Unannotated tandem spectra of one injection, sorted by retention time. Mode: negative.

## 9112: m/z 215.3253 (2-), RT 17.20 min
mass | 56.6617 | 60.5908 | 116.9949 | 122.8939 | 125.8724 | 126.8806 | 128.9953 | 153.1273 | 157.8627 | 159.0424 | 164.9963 | 166.9919 | 170.8706 | 174.9999 | 182.8599 | 194.9878 | 195.0067 | 197.1188 | 219.0762 | 219.1024
relative abundance | 2 | 3 | 3 | 3 | 100 | 5 | 4 | 3 | 32 | 4 | 3 | 10 | 5 | 2 | 18 | 23 | 3 | 3 | 7 | 4

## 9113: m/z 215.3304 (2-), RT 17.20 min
mass | 56.5760 | 59.3721 | 60.9489 | 70.1672 | 71.1250 | 74.9482 | 112.9278 | 116.9953 | 122.8938 | 125.8725 | 126.8803 | 127.8692 | 128.9952 | 153.1275 | 157.8626 | 159.0423 | 166.9922 | 170.8706 | 171.1033 | 182.8600 | 194.9873 | 195.0061 | 197.1182 | 218.9985 | 219.0563 | 219.0908
relative abundance | 2 | 2 | 3 | 2 | 2 | 2 | 2 | 3 | 3 | 100 | 8 | 3 | 7 | 5 | 28 | 4 | 11 | 3 | 2 | 17 | 17 | 5 | 4 | 2 | 3 | 4

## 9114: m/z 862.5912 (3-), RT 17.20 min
mass | 301.7066 | 702.2126 | 812.3352 | 1768.1353 | 1911.9896 | 2366.3044 | 2582.1431
relative abundance | 100 | 68 | 67 | 68 | 63 | 67 | 72

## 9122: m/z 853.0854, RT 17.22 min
mass | 60.9431 | 213.0141 | 702.0915 | 853.0872
relative abundance | 27 | 11 | 15 | 100

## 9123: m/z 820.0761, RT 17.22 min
mass | 60.9466 | 60.9496 | 61.0120 | 215.0202 | 215.0464 | 449.1906 | 820.0770
relative abundance | 20 | 8 | 8 | 100 | 43 | 8 | 83

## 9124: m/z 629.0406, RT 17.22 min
mass | 229.8875 | 325.9366 | 347.0125 | 609.0305 | 629.0396
relative abundance | 1 | 1 | 2 | 3 | 100

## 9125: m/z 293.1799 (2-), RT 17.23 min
mass | 60.9438 | 92.9948 | 96.9591 | 162.8377 | 178.9920 | 252.9890 | 272.9963 | 293.1796
relative abundance | 3 | 2 | 56 | 2 | 1 | 4 | 3 | 100

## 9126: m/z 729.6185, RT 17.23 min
mass | 52.0536 | 60.9403 | 508.4524 | 556.4730 | 639.7515 | 702.0618
relative abundance | 48 | 100 | 54 | 51 | 52 | 69

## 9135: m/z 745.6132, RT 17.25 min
mass | 60.9399 | 60.9433 | 109.8643 | 152.9945 | 223.2025 | 248.2189 | 281.2496 | 282.2526 | 693.8690 | 701.5837
relative abundance | 50 | 49 | 29 | 36 | 32 | 34 | 100 | 39 | 33 | 37

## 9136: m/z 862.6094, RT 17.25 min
mass | 87.9693 | 213.0146 | 279.9131 | 487.0771
relative abundance | 65 | 100 | 62 | 64

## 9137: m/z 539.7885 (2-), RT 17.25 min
mass | 50.0483 | 59.9253 | 60.8721 | 86.7564 | 102.9478 | 118.9430 | 143.9492 | 144.9080 | 146.9382 | 162.9329 | 174.8779 | 187.9411 | 190.9282 | 215.2607 | 218.8691 | 231.9311 | 236.8797 | 280.8705 | 520.0143
relative abundance | 7 | 8 | 19 | 8 | 24 | 23 | 8 | 9 | 64 | 15 | 26 | 24 | 27 | 100 | 12 | 8 | 13 | 24 | 16

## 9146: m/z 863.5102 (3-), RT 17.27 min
mass | 215.5669 | 215.5940 | 435.0215 | 724.5925 | 889.5229 | 1838.8494
relative abundance | 100 | 65 | 25 | 17 | 18 | 17

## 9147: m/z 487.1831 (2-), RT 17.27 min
mass | 60.7624 | 73.0398 | 85.0395 | 115.4325 | 155.7802 | 171.6311 | 173.0585 | 178.8359 | 207.9035 | 215.9411 | 215.9678 | 259.1065 | 302.9889 | 316.9133 | 404.7596 | 487.1818 | 496.5983
relative abundance | 9 | 67 | 10 | 5 | 4 | 4 | 9 | 6 | 5 | 23 | 26 | 100 | 6 | 6 | 5 | 71 | 5

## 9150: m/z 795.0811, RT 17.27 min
mass | 60.9386 | 60.9418 | 62.0709 | 181.0177 | 260.2600 | 358.7878 | 530.0809 | 701.4539 | 795.0829
relative abundance | 31 | 70 | 27 | 22 | 28 | 25 | 26 | 34 | 100

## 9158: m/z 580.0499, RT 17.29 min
mass | 60.9424 | 60.9454 | 244.7326 | 326.8613 | 327.7570 | 347.0322 | 367.0351 | 491.0456 | 540.0319 | 559.0380 | 560.0438 | 580.0501
relative abundance | 1 | 1 | 1 | 1 | 1 | 1 | 8 | 1 | 1 | 2 | 2 | 100

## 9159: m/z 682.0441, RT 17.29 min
mass | 92.9953 | 143.0108 | 198.0539 | 213.0145 | 219.0969 | 257.0224 | 439.4978 | 453.0338 | 650.0550 | 682.0446
relative abundance | 5 | 19 | 4 | 47 | 18 | 6 | 4 | 100 | 10 | 56

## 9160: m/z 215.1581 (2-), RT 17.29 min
mass | 60.5903 | 69.9795 | 76.6741 | 78.9176 | 99.9247 | 100.4123 | 106.1161 | 116.9951 | 122.1783 | 122.8936 | 125.8724 | 126.8803 | 128.9950 | 153.1279 | 157.8626 | 159.0422 | 166.9926 | 167.0078 | 170.8710 | 171.1025 | 182.8596 | 186.9992 | 194.9870 | 195.0066 | 197.1184 | 219.0928
relative abundance | 3 | 2 | 2 | 3 | 3 | 2 | 2 | 4 | 2 | 3 | 100 | 8 | 6 | 3 | 28 | 7 | 13 | 3 | 3 | 4 | 25 | 3 | 25 | 7 | 5 | 12

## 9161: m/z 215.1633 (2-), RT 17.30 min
mass | 57.4940 | 60.8143 | 60.8173 | 60.9384 | 77.1715 | 89.3821 | 94.9001 | 116.9948 | 119.5965 | 122.8940 | 125.8724 | 126.8807 | 127.8700 | 128.9955 | 145.2855 | 153.1288 | 157.8626 | 159.0426 | 166.9925 | 170.8704 | 182.8593 | 184.2015 | 189.5754 | 194.9874 | 195.0073 | 197.1179 | 215.1660
relative abundance | 2 | 4 | 4 | 2 | 3 | 3 | 3 | 5 | 3 | 3 | 100 | 8 | 3 | 9 | 3 | 5 | 27 | 7 | 15 | 4 | 23 | 3 | 3 | 27 | 6 | 4 | 5

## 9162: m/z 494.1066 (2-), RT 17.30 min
mass | 50.2426 | 58.2898 | 60.8122 | 60.8154 | 62.1141 | 69.7775 | 125.2923 | 131.6420 | 141.4250 | 184.8771 | 202.8874 | 204.8399 | 215.5266 | 219.8628 | 220.8528 | 222.8499 | 284.2017 | 291.4205 | 456.1360 | 458.1306 | 463.2953 | 494.1097
relative abundance | 8 | 8 | 11 | 17 | 7 | 7 | 7 | 8 | 7 | 8 | 8 | 17 | 100 | 12 | 34 | 58 | 7 | 7 | 16 | 36 | 8 | 15

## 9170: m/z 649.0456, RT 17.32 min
mass | 213.0143 | 218.1362 | 347.0156 | 348.1919 | 383.4613 | 435.0229 | 435.0843 | 482.7747 | 572.4868 | 580.0498 | 593.0424 | 629.0378 | 645.8253 | 649.0461
relative abundance | 3 | 6 | 1 | 1 | 1 | 20 | 2 | 1 | 1 | 2 | 1 | 2 | 1 | 100

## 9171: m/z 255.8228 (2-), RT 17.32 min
mass | 201.8351 | 219.8455
relative abundance | 2 | 100

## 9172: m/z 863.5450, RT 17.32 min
mass | 64.0082 | 70.0181 | 175.9567 | 213.0141 | 218.0918 | 218.1181 | 263.2368 | 405.0616 | 497.3221 | 559.4622
relative abundance | 24 | 31 | 30 | 57 | 100 | 52 | 29 | 32 | 28 | 28

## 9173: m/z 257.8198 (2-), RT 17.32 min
mass | 219.8455 | 221.8425 | 257.8198
relative abundance | 47 | 100 | 3

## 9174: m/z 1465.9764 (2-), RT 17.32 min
mass | 135.6534 | 333.4167 | 504.5711 | 708.9952 | 736.4828 | 863.8933
relative abundance | 32 | 28 | 32 | 100 | 30 | 31

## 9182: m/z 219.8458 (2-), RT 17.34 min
mass | 60.5929 | 125.8721 | 129.8664 | 143.8984 | 158.8855 | 159.8942 | 160.8416 | 160.8924 | 161.8573 | 184.8761 | 187.8882 | 201.8352 | 201.8800 | 202.8871 | 219.8455 | 237.8560
relative abundance | 1 | 1 | 2 | 1 | 1 | 2 | 22 | 1 | 1 | 1 | 1 | 1 | 1 | 2 | 100 | 1

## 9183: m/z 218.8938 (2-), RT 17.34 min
mass | 52.4673 | 54.6950 | 60.6564 | 61.9875 | 62.2215 | 64.5422 | 70.6778 | 129.8666 | 142.8978 | 152.4889 | 154.9919 | 157.8842 | 158.8922 | 159.8929 | 160.8416 | 170.9874 | 172.8829 | 174.9899 | 175.0380 | 178.9921 | 186.8876 | 187.8869 | 190.9927 | 198.9827 | 198.9988 | 201.8329 | 217.3663 | 217.3928
relative abundance | 6 | 7 | 8 | 13 | 6 | 6 | 6 | 13 | 13 | 6 | 14 | 12 | 22 | 13 | 100 | 27 | 8 | 56 | 7 | 34 | 14 | 8 | 20 | 32 | 36 | 10 | 20 | 29

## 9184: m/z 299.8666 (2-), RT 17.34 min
mass | 60.5958 | 68.9947 | 79.8683 | 112.9847 | 127.8696 | 173.3927 | 175.9423 | 187.9411 | 218.9059 | 219.8454 | 221.8427 | 221.8662 | 222.8491 | 228.9037 | 230.8999 | 242.9191 | 244.9153 | 246.8701 | 248.8664 | 260.8854 | 261.8931 | 262.8823 | 263.8898 | 299.8664 | 309.4732 | 320.2352 | 324.6560
relative abundance | 3 | 4 | 2 | 21 | 3 | 2 | 3 | 6 | 8 | 22 | 43 | 4 | 3 | 4 | 3 | 4 | 3 | 9 | 22 | 14 | 45 | 28 | 100 | 5 | 2 | 2 | 2

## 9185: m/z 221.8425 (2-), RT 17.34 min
mass | 60.9428 | 62.1476 | 99.9245 | 115.9197 | 118.8984 | 121.0282 | 122.0314 | 127.8696 | 132.9140 | 145.8977 | 147.9024 | 153.3360 | 154.9920 | 160.8857 | 161.8934 | 162.8386 | 162.8927 | 176.8365 | 176.9054 | 177.9125 | 184.8766 | 186.8733 | 202.8878 | 203.8313 | 204.8832 | 219.8449 | 221.8425 | 239.8518
relative abundance | 1 | 1 | 1 | 1 | 1 | 2 | 1 | 1 | 1 | 1 | 1 | 1 | 1 | 1 | 2 | 27 | 1 | 5 | 1 | 1 | 1 | 1 | 1 | 3 | 1 | 1 | 100 | 1

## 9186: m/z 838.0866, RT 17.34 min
mass | 60.9413 | 78.9577 | 93.9313 | 301.7055 | 702.2849 | 838.0906
relative abundance | 90 | 41 | 30 | 73 | 76 | 100

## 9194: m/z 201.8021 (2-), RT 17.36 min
mass | 141.8674 | 158.8923 | 159.8933 | 160.8917 | 164.8356 | 166.8327 | 201.8019 | 215.9181 | 219.8454
relative abundance | 3 | 2 | 50 | 2 | 100 | 30 | 82 | 3 | 3

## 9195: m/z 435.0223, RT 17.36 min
mass | 110.0049 | 167.0195 | 193.1353 | 225.7849 | 306.9988 | 327.0048 | 347.0129 | 367.0170 | 374.9893 | 395.0058 | 402.8921 | 415.0114 | 435.0234
relative abundance | 1 | 1 | 1 | 1 | 1 | 2 | 2 | 1 | 1 | 1 | 1 | 2 | 100

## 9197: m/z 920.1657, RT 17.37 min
mass | 64.0880 | 98.0871 | 206.8545 | 920.1605
relative abundance | 45 | 55 | 45 | 100

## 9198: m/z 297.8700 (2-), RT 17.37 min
mass | 60.6534 | 112.9849 | 125.8726 | 134.8937 | 210.8926 | 217.4100 | 219.8454 | 228.9033 | 242.9191 | 246.8694 | 260.8851 | 261.8929 | 297.8696
relative abundance | 3 | 3 | 4 | 2 | 3 | 9 | 46 | 5 | 3 | 21 | 26 | 100 | 3

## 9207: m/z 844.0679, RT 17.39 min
mass | 71.0958 | 76.9169 | 219.0725 | 219.0967 | 331.2191 | 385.1373 | 844.0640
relative abundance | 37 | 40 | 82 | 100 | 43 | 41 | 54

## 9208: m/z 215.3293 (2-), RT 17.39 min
mass | 60.5912 | 116.9954 | 122.8939 | 125.8725 | 126.8801 | 128.9951 | 153.1277 | 157.8626 | 159.0421 | 164.9954 | 166.9927 | 170.8707 | 182.8592 | 194.9880 | 195.0063 | 219.0973
relative abundance | 2 | 3 | 2 | 100 | 5 | 5 | 3 | 33 | 4 | 2 | 10 | 3 | 15 | 16 | 3 | 7

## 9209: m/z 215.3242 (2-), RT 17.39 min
mass | 60.9502 | 99.9249 | 116.9952 | 122.8933 | 125.8725 | 126.8805 | 128.9953 | 153.1277 | 157.8626 | 159.0426 | 166.9921 | 170.8710 | 182.8598 | 194.9876 | 195.0081 | 197.1182
relative abundance | 4 | 2 | 3 | 2 | 100 | 8 | 5 | 2 | 29 | 5 | 9 | 5 | 21 | 16 | 5 | 4

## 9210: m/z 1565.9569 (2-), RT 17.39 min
mass | 135.8469 | 245.5040 | 282.4944 | 295.4239 | 388.1511 | 710.6430 | 960.7128 | 1479.2686
relative abundance | 32 | 30 | 28 | 33 | 29 | 100 | 34 | 32

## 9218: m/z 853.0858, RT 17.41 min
mass | 60.9441 | 207.8295 | 213.0147 | 701.5397 | 853.0904
relative abundance | 27 | 11 | 25 | 16 | 100

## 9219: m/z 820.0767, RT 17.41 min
mass | 60.9492 | 183.2140 | 215.0184 | 215.0449 | 279.9034 | 327.3694 | 469.2523 | 820.0789
relative abundance | 21 | 10 | 100 | 68 | 9 | 10 | 11 | 81

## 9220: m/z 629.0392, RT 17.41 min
mass | 50.9370 | 60.9454 | 191.2244 | 193.9961 | 299.7233 | 301.7050 | 347.0104 | 483.4229 | 629.0397
relative abundance | 1 | 4 | 2 | 1 | 1 | 3 | 2 | 2 | 100

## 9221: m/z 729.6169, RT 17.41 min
mass | 78.9577 | 106.9872 | 173.2049 | 628.4613
relative abundance | 75 | 86 | 71 | 100

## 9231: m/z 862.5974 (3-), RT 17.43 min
mass | 218.9934
relative abundance | 100

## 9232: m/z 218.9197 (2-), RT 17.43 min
mass | 60.8573 | 61.9871 | 99.9252 | 108.9894 | 125.8722 | 129.8661 | 132.9901 | 142.8976 | 143.8982 | 154.9916 | 157.8849 | 158.8934 | 159.8928 | 160.8415 | 170.9871 | 174.9893 | 175.0371 | 178.9916 | 184.8762 | 186.8882 | 190.9919 | 198.9823 | 199.0002 | 199.0169 | 201.8343 | 215.3047 | 215.3313
relative abundance | 12 | 4 | 5 | 6 | 5 | 12 | 7 | 15 | 6 | 6 | 10 | 22 | 12 | 100 | 13 | 38 | 12 | 19 | 5 | 6 | 12 | 20 | 20 | 6 | 13 | 39 | 15

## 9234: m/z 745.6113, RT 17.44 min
mass | 57.0422 | 60.9408 | 137.9091 | 152.9951 | 175.0508 | 281.2498 | 295.1779 | 471.0868 | 624.6160 | 677.6703 | 702.4421
relative abundance | 27 | 86 | 31 | 47 | 33 | 100 | 32 | 32 | 31 | 35 | 59

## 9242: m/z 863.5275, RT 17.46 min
mass | 62.0703 | 204.2403 | 213.0141 | 292.3446 | 371.9715 | 435.0233
relative abundance | 76 | 79 | 100 | 74 | 91 | 86

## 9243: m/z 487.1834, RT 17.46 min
mass | 60.9469 | 60.9502 | 73.0398 | 85.0399 | 173.0582 | 187.9419 | 259.1068 | 426.9795 | 487.1840
relative abundance | 6 | 7 | 80 | 10 | 10 | 6 | 100 | 6 | 67

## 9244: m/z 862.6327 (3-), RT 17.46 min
mass | 435.0218 | 650.0510 | 702.3329 | 2426.2283
relative abundance | 98 | 86 | 89 | 100

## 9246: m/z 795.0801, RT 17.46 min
mass | 60.9410 | 84.0427 | 213.0149 | 702.3090 | 795.0815
relative abundance | 79 | 24 | 27 | 36 | 100

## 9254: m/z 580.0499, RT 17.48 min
mass | 60.9446 | 367.0350 | 471.0325 | 491.0475 | 559.0364 | 560.0428 | 580.0502
relative abundance | 1 | 6 | 1 | 1 | 2 | 2 | 100

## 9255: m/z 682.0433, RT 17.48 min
mass | 74.9789 | 92.9946 | 143.0108 | 168.9590 | 213.0146 | 219.0816 | 219.1071 | 229.0099 | 453.0338 | 650.0543 | 682.0421
relative abundance | 4 | 5 | 22 | 4 | 41 | 13 | 6 | 6 | 100 | 8 | 51

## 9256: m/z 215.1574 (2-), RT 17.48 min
mass | 60.5913 | 61.8500 | 86.4431 | 91.9553 | 99.9249 | 116.9949 | 122.8938 | 125.8725 | 126.8804 | 128.9950 | 153.1279 | 157.8625 | 159.0419 | 166.9923 | 167.0080 | 171.1016 | 171.5546 | 182.8595 | 194.9873 | 195.0058 | 195.0245 | 197.1192 | 219.0869
relative abundance | 4 | 2 | 2 | 2 | 2 | 3 | 2 | 100 | 7 | 5 | 5 | 30 | 5 | 12 | 2 | 2 | 2 | 27 | 20 | 4 | 2 | 3 | 9

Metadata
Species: Danio rerio
MS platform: Thermo Q Exactive HF-X Orbitrap
Preparation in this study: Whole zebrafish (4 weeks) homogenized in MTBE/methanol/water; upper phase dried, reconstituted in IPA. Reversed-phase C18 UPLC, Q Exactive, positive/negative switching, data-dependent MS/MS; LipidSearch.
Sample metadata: method: reversed phase C18, positive/negative switching, lipidomics; time: 4 weeks; genotype: wild type; material: muscle; chromatography: Reversed phase; ACQUITY UPLC BEH C18 (100 x 2.1mm,1.7um)
Study: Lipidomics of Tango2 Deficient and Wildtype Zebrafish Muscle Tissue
